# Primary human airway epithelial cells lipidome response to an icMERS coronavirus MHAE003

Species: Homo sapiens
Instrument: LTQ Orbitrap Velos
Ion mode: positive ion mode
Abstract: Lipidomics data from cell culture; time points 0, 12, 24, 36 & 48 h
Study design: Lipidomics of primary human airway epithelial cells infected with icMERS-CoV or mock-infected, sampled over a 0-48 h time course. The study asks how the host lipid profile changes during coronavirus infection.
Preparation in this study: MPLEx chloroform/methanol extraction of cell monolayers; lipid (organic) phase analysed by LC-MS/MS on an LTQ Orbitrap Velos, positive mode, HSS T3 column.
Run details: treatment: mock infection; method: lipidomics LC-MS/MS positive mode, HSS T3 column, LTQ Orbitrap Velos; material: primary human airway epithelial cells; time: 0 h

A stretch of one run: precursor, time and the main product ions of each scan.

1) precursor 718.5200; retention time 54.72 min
184.1599,999
185.1607,166
186.1641,22
476.5218,27
477.5505,36
575.7498,57
576.7075,566
577.7143,146

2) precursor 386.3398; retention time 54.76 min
282.3968,999
300.4077,324
355.5995,399
367.4556,528
368.5300,421
369.3047,66

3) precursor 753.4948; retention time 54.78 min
412.6604,612
533.5629,133
610.9260,149
611.8079,497
612.8328,328
638.9710,118
639.6887,999
640.8740,230
677.7863,129
693.7346,508
694.9482,436
695.9608,195
696.7524,581
697.5862,357
717.6331,204
734.9841,340
735.8430,736
736.8433,238

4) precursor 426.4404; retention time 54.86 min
169.9977,81
198.1733,137
214.2625,167
255.8257,104
272.1092,136
341.3429,100
352.9343,187
354.3176,999
355.0706,246
380.6796,108
397.3650,117
398.6641,368

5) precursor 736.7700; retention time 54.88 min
184.1302,999
185.1109,204
186.2119,62
649.7028,32
662.7345,25
678.7524,32
680.7557,70
718.8644,177
719.8221,38

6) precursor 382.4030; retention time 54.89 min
86.0786,81
88.0376,71
112.0428,69
143.8398,145
255.3163,70
289.3062,88
297.3236,106
327.1011,999
327.9684,80
347.4106,189
355.3649,73
363.9969,521
373.4482,88

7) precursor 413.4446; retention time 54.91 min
156.1994,151
164.0226,37
203.2311,44
255.2629,74
302.1978,102
313.1562,35
340.6506,51
354.1337,54
358.2617,77
370.6617,68
377.4293,35
383.6605,59
384.8870,84
394.6659,999
404.3416,38

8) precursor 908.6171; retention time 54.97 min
603.9364,791
629.8130,560
634.0039,396
716.1615,482
729.9591,412
752.0746,420
755.8768,469
777.2311,421
778.9994,423
797.1775,999
833.1210,553
848.8827,520
852.8528,467
874.1213,476
876.1233,480
883.1115,547
890.1022,793
892.0819,463

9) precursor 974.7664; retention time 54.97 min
368.3880,81
383.1392,38
439.2022,342
495.2643,999
551.3274,537
607.3892,96

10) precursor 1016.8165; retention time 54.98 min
281.2863,999
309.3370,878
311.1694,89
410.6755,123
430.5238,154
611.6396,156
649.9152,75
657.8610,77
661.6038,182
768.8835,149
888.9056,78
959.0736,112
981.3301,74
982.1442,95
985.0437,184
998.4388,83
999.3667,248
1000.1355,90

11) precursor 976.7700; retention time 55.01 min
281.2467,999
309.2780,953
369.3900,20
439.2048,27
440.2056,48
441.2102,28
495.2643,46
496.2679,143
497.2699,63
552.3297,43
553.3353,59

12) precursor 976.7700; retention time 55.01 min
309.3837,157
495.5633,21
496.4577,44
497.4314,22
551.5529,73
552.5358,185
553.5402,124
607.0051,23
607.6306,289
608.6061,999
609.5869,749
610.2905,38

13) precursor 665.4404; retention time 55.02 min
342.3704,62
459.4100,95
515.7066,47
552.7108,62
553.6190,73
555.6580,84
580.7715,136
581.6779,73
606.9814,46
607.7111,156
608.6436,999
609.6366,997
610.2905,61
629.9396,46
630.8635,55
646.7590,382
647.8046,519
648.7839,125

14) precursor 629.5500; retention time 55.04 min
177.2302,140
324.6649,106
339.3943,80
342.3597,82
345.4017,393
395.4771,82
475.4531,153
517.6179,134
555.7352,120
573.6329,511
583.7333,169
584.6296,346
592.7904,381
593.8300,416
600.7953,89
601.9196,156
610.9005,400
611.7937,999

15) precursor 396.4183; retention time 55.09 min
151.1906,232
152.1952,190
154.1500,269
166.0329,175
177.2068,113
179.8408,96
249.9843,96
251.3079,106
281.2924,108
341.3327,999
380.3476,125

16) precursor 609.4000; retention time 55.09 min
496.5512,60
497.4863,95
551.6543,41
552.5971,370
553.5539,999
554.3571,38
590.8675,38
591.8176,28

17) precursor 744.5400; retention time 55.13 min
184.1443,299
185.1559,76
186.2041,24
601.7446,86
602.7606,140
603.7202,999

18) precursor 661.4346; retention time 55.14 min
203.1802,999
203.8369,134
549.4972,60
605.5604,847
606.2095,48
642.8866,28
643.8295,71

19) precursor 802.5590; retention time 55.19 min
184.1445,134
195.0725,38
196.2213,165
246.1651,64
468.5121,247
532.4491,22
603.7513,171
617.7291,999
660.9200,24
661.7516,259
690.8129,22
743.8684,48
744.8213,102
783.9146,21
784.8604,205

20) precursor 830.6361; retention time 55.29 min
184.0888,345
246.1112,80
247.1106,57
575.7112,194
605.7714,102
631.7889,131
643.7533,82
644.7280,167
645.7264,999
647.7806,84
719.1256,105
732.9226,88
743.7682,100
771.0817,112
771.8087,485
772.8043,310
812.9153,229
813.9993,102

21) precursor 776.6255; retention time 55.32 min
109.1014,22
124.9991,27
184.0728,999
185.0765,277
186.0773,260
187.0806,53

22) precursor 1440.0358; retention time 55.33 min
364.4042,78
557.6636,41
601.7018,832
602.7211,999
603.3778,35
698.8524,208
699.7299,308
719.8930,43
720.9139,95
721.8403,91
741.2009,43
742.7212,756
743.8383,750
784.8804,220
785.8622,135
786.8858,35
965.1426,70
966.1107,201

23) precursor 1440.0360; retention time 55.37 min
364.4322,75
601.7093,999
602.5414,49
698.7218,337
718.9691,86
719.9014,154
720.8109,171
721.9131,55
733.9369,21
734.8595,39
742.6870,731
784.9208,84
903.9208,32
965.0667,108

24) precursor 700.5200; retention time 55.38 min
335.3930,149
336.3921,238
337.3921,105
364.4091,731
365.4068,999
366.4000,457
390.4469,71
391.4162,84
559.7583,23
681.7244,193
682.7319,291

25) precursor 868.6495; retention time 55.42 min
184.1365,442
310.2725,76
336.0899,67
561.7218,141
682.8560,148
683.9113,688
684.8309,70
756.2285,85
756.9070,310
781.9387,120
792.8103,70
809.0762,211
809.9144,134
810.9507,999
836.8682,90
850.6270,406
851.2766,179
852.0145,175

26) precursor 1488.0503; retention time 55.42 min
364.4351,82
605.9127,191
698.7000,388
704.9309,101
716.7526,726
718.8284,245
719.8851,199
730.8638,117
742.8165,93
746.8290,87
768.8293,130
769.7919,237
770.8708,89
772.8308,999
784.9209,120
786.8876,133
899.9534,75
1013.0479,102

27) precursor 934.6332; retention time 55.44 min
334.0088,148
374.3613,242
390.4693,134
426.6983,126
572.4991,186
598.7283,164
605.9181,222
611.7849,228
642.0195,129
657.8062,146
748.8849,492
779.6180,121
836.8364,148
874.3632,134
877.0457,228
916.4020,327
917.1892,999
919.2665,171

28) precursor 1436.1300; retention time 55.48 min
716.8156,83
717.7823,108
718.7955,999
719.7814,191
720.8486,42
731.8854,26
732.8226,134
733.7999,23
901.8694,82
1377.4978,29

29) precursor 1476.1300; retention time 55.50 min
692.7683,121
716.7980,150
717.8193,149
718.8066,999
731.8242,66
732.8064,138
734.8019,176
742.8204,237
743.9162,40
744.8214,117
758.7941,748
759.7899,184
760.8264,63
772.9146,162
784.8739,96
927.9728,67
941.8650,102
1417.5596,91

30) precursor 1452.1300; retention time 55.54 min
716.7766,94
717.9064,160
718.7900,999
719.7710,70
720.8640,26
731.8931,21
732.8240,128
733.8596,51
734.7830,723
735.7682,136
736.7841,26
748.7584,144
901.8691,44
917.8832,86
1393.4913,60

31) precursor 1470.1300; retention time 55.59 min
734.8242,885
735.8037,999
736.7821,207
748.8203,137
749.8530,160
750.8228,32
918.0459,47
918.9512,69
1410.5708,48
1411.6080,22

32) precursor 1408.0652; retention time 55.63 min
692.8839,84
718.9629,57
734.7722,999
735.8250,170
736.9133,158
811.0581,233
1044.3605,50
1095.2589,59
1099.5857,48
1145.2422,70
1210.1866,83
1241.2683,188
1267.6885,50
1289.7555,45
1336.2003,57
1355.4198,50
1381.7721,109
1389.3329,82

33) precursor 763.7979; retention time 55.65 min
120.9666,107
146.9812,87
158.0830,49
164.0079,214
184.0727,685
185.0759,91
186.0764,87
186.9536,56
272.8766,58
373.8156,55
382.4025,798
383.4063,999
553.6268,54
601.5155,120
623.4978,285
642.3019,55
705.4831,105

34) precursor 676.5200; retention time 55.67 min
95.0851,38
97.1011,25
111.1162,22
121.1007,34
135.1166,26
149.1320,26
237.2200,31
238.2235,24
266.2834,64
267.2867,50
286.2438,24
311.2571,627
312.2606,999
313.2636,601
341.2951,25
364.2614,81
365.2625,117
366.2649,54

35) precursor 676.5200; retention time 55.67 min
311.3499,137
312.3535,206
313.3240,136
336.3038,23
337.3548,24
364.3827,685
365.3797,999
366.3534,624
367.0193,35
391.3768,32
392.3787,29
535.6556,55
657.6987,56
658.6837,294

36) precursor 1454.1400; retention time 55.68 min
718.2258,36
718.8824,939
719.8525,999
720.8615,237
732.8675,119
733.9106,130
734.8626,598
735.8660,653
736.8816,151
748.8516,113
749.8768,146
750.9304,28
901.9075,41
902.9962,45
917.9474,69
918.9834,120
1394.4152,63
1395.4823,44

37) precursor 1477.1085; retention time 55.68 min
718.8712,76
719.8783,53
734.8169,845
735.8398,234
736.8738,57
742.8500,278
743.8651,283
744.8644,999
748.8523,158
749.8364,41
756.8976,35
757.8663,39
758.8635,137
759.9058,42
760.8817,31
917.9293,115
927.9781,41
1419.5721,62

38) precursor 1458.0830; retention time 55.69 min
575.8171,147
602.6924,247
675.8029,137
716.7700,484
717.9121,162
723.1105,117
730.8726,147
734.8386,858
735.8694,862
738.0643,169
740.0178,97
740.8071,99
742.7487,999
743.9454,212
785.9382,99
824.4315,122
857.0645,96
1262.3115,151

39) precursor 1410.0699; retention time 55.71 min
692.8938,244
706.1497,184
718.8130,827
735.8866,325
736.9246,343
758.8322,207
761.3818,281
811.0876,243
813.1914,281
858.8879,779
859.8931,663
890.8088,226
1119.3528,241
1158.8091,418
1186.2513,360
1351.7825,999
1406.3981,341
1408.2001,246

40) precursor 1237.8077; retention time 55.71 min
347.8045,496
589.3468,551
592.8594,567
675.1039,633
687.3300,606
793.6545,546
813.1503,650
855.4584,704
886.9324,953
943.2122,610
995.8274,999
996.8485,629
1035.2327,723
1108.3751,981
1126.3149,539
1143.1111,525
1183.8197,516
1200.2423,851

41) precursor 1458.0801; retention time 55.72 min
575.9374,129
601.7924,274
716.7109,186
718.8927,90
719.9271,101
720.9657,190
721.9868,155
722.8884,98
730.9939,85
734.9262,999
736.7530,170
737.8951,283
742.8113,449
751.7962,67
766.9500,90
785.0117,153
1173.4791,63
1321.1321,78

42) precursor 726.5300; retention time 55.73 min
390.4705,817
391.4499,999
392.4284,361
393.1118,20
546.7666,61
707.7899,207
708.7883,203

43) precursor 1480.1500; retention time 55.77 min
718.8334,865
719.8501,999
720.8486,236
732.9421,98
733.9074,96
734.8459,372
735.8204,306
744.8735,448
745.8632,556
746.8602,186
759.9773,94
760.8624,572
761.8456,692
762.8326,163
774.8326,112
775.8698,141
945.0204,109
1420.4637,119

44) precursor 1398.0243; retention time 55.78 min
311.3802,35
335.3821,65
390.4812,511
486.8586,33
583.6194,117
638.7177,49
656.8433,48
674.7390,676
724.7195,999
725.6984,33
734.9487,54
760.7329,150
761.8992,49
784.6915,49
923.1047,101
947.1108,251
1384.5120,45
1393.0240,38

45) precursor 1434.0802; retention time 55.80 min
716.8729,434
718.8450,943
730.9750,127
732.7700,161
742.9690,86
760.8624,999
762.0447,87
762.8838,135
764.9067,90
843.0260,73
1133.3037,62
1154.9042,59
1158.0487,68
1329.1316,63
1330.2305,58
1334.3184,63
1384.0623,57
1431.7379,56

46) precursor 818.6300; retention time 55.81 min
184.1930,59
631.8940,105
632.8538,162
633.8046,999
760.9353,71
800.9197,20

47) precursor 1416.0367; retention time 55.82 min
339.3960,22
601.7034,999
602.6782,26
656.9564,33
674.7665,189
734.8348,31
742.1039,114
742.8992,554
743.5713,40
760.8901,324
761.9147,97
762.8721,49
965.0105,93

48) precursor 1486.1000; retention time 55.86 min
601.7641,142
602.7551,188
603.6589,160
718.8868,737
719.7742,122
732.8853,171
742.8694,985
743.8054,589
744.7806,999
759.0159,124
761.9833,184
762.9161,403
766.8278,132
768.9008,531
782.9065,145
812.8674,173
909.8644,162
1452.7045,163

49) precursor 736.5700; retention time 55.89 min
124.9995,21
184.0728,999
185.0765,244
186.0772,107

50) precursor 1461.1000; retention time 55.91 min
104.1069,132
106.9109,69
121.1258,62
182.8427,58
184.0726,999
205.0407,66
267.0034,55
297.7443,62
308.0645,773
351.6793,67
360.1594,74
382.4012,129
630.5704,65
891.0191,65
1093.1819,56
1263.1293,94
1308.2026,59
1309.6348,91

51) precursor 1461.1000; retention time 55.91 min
308.2115,57
717.7578,49
718.8216,172
719.7780,103
742.8386,92
743.9146,73
744.8765,89
760.8821,148
761.8389,218
803.2418,32
804.0806,24
884.8109,999
885.8013,51
909.0560,27
926.9270,24
1373.3604,23

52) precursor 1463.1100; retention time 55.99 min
91.9668,30
101.9028,30
104.1066,143
178.1701,31
184.0728,999
185.0768,63
308.0643,403
309.0697,52
314.2267,35
383.1227,39
444.1819,32
484.5753,36
619.2573,31
747.9890,37
981.2152,32
1148.2098,34
1268.5186,92
1297.2040,68

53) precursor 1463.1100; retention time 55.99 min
308.2244,70
603.5769,21
703.7909,79
718.1216,22
718.8241,224
719.8972,39
732.9211,56
744.7948,244
745.8636,123
760.9275,84
761.8950,61
762.8180,69
775.1244,26
884.8553,627
885.8672,999
886.8679,269
943.9011,157

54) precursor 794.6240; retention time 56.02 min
184.1981,999
198.0158,193
231.2901,217
345.0081,186
358.0117,123
393.3380,139
411.3525,149
415.2766,164
512.0303,183
527.8162,145
542.9478,154
587.0233,137
611.6289,173
636.1766,149
649.3107,138
712.6974,219
719.7100,124
790.9253,131

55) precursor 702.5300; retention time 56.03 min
292.2995,22
293.3026,36
311.2570,647
312.2605,999
313.2636,558
339.2887,23
340.2908,28
390.2753,89
391.2789,154
392.2822,107

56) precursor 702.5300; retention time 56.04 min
311.3520,138
313.3686,101
390.4546,566
391.4389,999
392.4118,650
393.4733,22
683.8087,175
684.8165,244

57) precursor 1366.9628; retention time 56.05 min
553.6548,217
557.9260,366
580.1613,178
748.9456,263
760.8294,610
786.0037,190
810.8636,999
811.6455,289
942.3995,182
954.7371,196
1010.6154,229
1068.3943,229
1137.9504,254
1183.3093,399
1271.5309,248
1276.1389,174
1288.9657,185
1349.5929,298

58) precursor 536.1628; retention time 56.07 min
149.0444,466
167.0550,177
221.0836,100
223.0629,100
225.0423,37
239.0941,66
281.0504,518
299.0608,999
326.9643,30
340.3202,25
341.0167,68
344.9752,218
355.0689,24
359.0276,162
415.0353,442
503.1056,30

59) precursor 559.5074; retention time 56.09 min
119.1348,32
121.1346,108
133.1628,27
135.1358,72
137.1614,71
234.2793,57
306.3038,127
372.6544,20
399.6866,40
400.6514,30
427.4496,20
436.8544,27
501.8102,20
503.6106,78
513.7847,30
523.7369,198
541.6837,999
542.7329,97

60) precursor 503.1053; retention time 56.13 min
149.0444,999
167.0549,357
221.0836,175
239.0940,119
281.0503,462
299.0608,828
326.9644,64
341.0167,83
344.9751,510
359.0272,214
415.0353,351

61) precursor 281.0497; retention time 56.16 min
149.0453,999
150.1407,189
159.8988,137
180.2172,879
189.1786,186
224.2372,64
264.9949,502

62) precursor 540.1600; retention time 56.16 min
149.0444,541
151.0411,411
167.0549,207
281.0497,161
282.0502,141
283.0474,516
284.0471,151
285.0448,189
299.0607,277
300.0615,257
301.0578,999
302.0586,340
303.0555,408
346.9727,169
348.9697,202
417.0332,203
418.0333,204
419.0314,630

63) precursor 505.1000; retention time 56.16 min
149.0444,999
150.0433,108
151.0412,249
167.0549,404
169.0516,117
221.0832,151
281.0504,250
282.0504,121
283.0476,357
299.0609,529
300.0615,229
301.0580,547
344.9751,152
345.9767,120
346.9730,525
361.0243,233
417.0334,594
445.2713,150

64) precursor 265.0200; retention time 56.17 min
121.0300,95
137.1734,221
149.9209,102
176.0157,64
238.8462,86
245.7890,33
247.2791,999
248.2870,164
250.2850,120

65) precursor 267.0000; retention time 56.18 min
108.9597,331
124.0221,508
125.1569,356
181.2020,342
221.0166,371
231.0006,339
256.9488,478
258.9209,999

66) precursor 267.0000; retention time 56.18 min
88.0961,133
112.1088,210
128.1672,376
157.1346,98
207.1660,78
218.1142,157
221.2405,593
250.7729,144
258.8652,83
260.0897,220
267.0013,999

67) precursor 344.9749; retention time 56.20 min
74.1035,86
131.1237,40
147.9800,92
149.8274,134
174.9982,249
177.2064,87
201.0604,158
226.8226,131
240.1767,83
248.9551,301
260.2430,76
268.1305,60
310.3185,142
327.3246,999
336.8722,58

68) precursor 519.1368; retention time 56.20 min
95.9813,33
106.9157,35
112.1510,34
149.0446,546
167.0547,190
221.0832,141
223.0658,47
225.0384,37
239.0923,47
281.0506,510
299.0608,999
309.1910,36
344.9757,247
351.7215,34
359.0282,122
373.7145,38
415.0345,211
481.0470,37

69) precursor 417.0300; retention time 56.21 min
319.3426,35
327.1283,229
328.0808,665
329.1113,999
330.0541,74
347.1790,128
361.3520,41
399.4733,116
400.3875,33
401.1937,166
402.2115,127

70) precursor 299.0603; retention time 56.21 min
93.9307,746
135.8737,915
145.8260,749
161.8009,974
163.8298,948
196.7816,759
248.9809,999

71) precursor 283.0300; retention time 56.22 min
93.1046,204
98.9655,235
121.0235,200
146.1057,210
157.9797,268
206.1974,219
250.9774,247
266.0187,999
267.0159,525
267.9976,255

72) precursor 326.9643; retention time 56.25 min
153.0696,12
154.0383,6
155.8386,5
198.8518,7
233.0356,17
234.9612,6
251.0477,13
296.9161,17
311.9398,40
312.9388,10
322.6723,5
326.9636,999

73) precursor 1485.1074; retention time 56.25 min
611.1468,65
749.9364,67
751.1813,48
760.8354,999
761.8785,897
765.0029,100
784.0973,87
784.8990,72
908.8800,85
1029.6260,47
1051.9375,45
1152.3193,77
1236.1450,47
1263.5233,114
1339.9355,48
1392.9847,99
1398.0195,45
1426.5863,45

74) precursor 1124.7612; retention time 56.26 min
220.0434,412
309.3586,703
355.9444,166
402.9335,153
555.0879,196
620.2958,163
621.5768,149
638.8696,718
641.7609,229
689.2655,212
758.7858,267
763.7936,176
958.6158,149
963.2659,280
983.9932,212
1026.4896,150
1093.2711,322
1107.6820,999
